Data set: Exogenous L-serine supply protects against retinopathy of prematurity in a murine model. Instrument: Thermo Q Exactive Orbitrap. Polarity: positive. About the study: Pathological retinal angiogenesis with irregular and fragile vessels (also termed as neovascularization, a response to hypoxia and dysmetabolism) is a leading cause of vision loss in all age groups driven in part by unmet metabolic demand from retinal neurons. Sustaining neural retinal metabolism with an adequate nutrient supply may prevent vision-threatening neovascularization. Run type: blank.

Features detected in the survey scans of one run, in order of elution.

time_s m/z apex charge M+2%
1726 145.0139 1.4e4 - -
1729 129.0544 5.5e3 - -
1730 243.2060 6.2e3 - -
1730 228.9868 6.0e3 - -
1737 279.1007 5.8e3 - -
1740 195.0871 7.0e3 - -
1741 288.2021 7.3e3 - -
1741 95.0495 6.8e3 - -
1741 78.3560 6.3e3 - -
1744 187.1436 6.1e3 - -
1744 158.1172 5.7e3 - -
1747 315.2997 6.6e3 - -
1747 169.1331 5.9e3 - -
1748 114.1109 6.4e3 - -
1748 100.0396 6.2e3 - -
1748 181.1177 6.1e3 - -
1748 226.0911 5.7e3 - -
1748 324.9205 5.5e3 - -
1749 98.9950 6.1e3 - -
1749 276.1069 6.0e3 - -
1749 321.9119 5.8e3 - -
1751 74.1086 1.2e4 - -
1751 122.0078 7.1e3 - -
1751 138.0911 6.6e3 - -
1753 142.0860 6.0e3 - -
1755 167.0365 5.9e3 - -
1755 308.0263 5.5e3 - -
1758 187.1436 5.6e3 - -
1758 254.1047 5.6e3 - -
1760 74.0857 9.3e3 - -
1760 177.0573 5.5e3 - -
1763 251.0313 6.2e3 - -
1763 84.6627 5.8e3 - -
1763 122.0713 5.8e3 - -
1767 75.0558 6.4e3 - -
1767 82.0143 5.9e3 - -
1771 311.2613 6.3e3 - -
1771 288.1949 6.0e3 - -
1771 115.0867 5.7e3 - -
1773 195.0871 6.9e3 - -
1774 150.0546 5.7e3 - -
1775 430.8857 5.5e3 - -
1777 254.1046 6.3e3 - -
1777 331.0630 5.8e3 - -
1777 142.0860 5.6e3 - -
1779 140.9968 6.3e3 - -
1781 97.0400 6.8e3 - -
1781 373.8785 5.9e3 - -
1782 183.1010 5.8e3 - -
1782 72.0449 5.5e3 - -
1789 341.0142 8.1e3 - -
1792 159.0074 5.5e3 - -
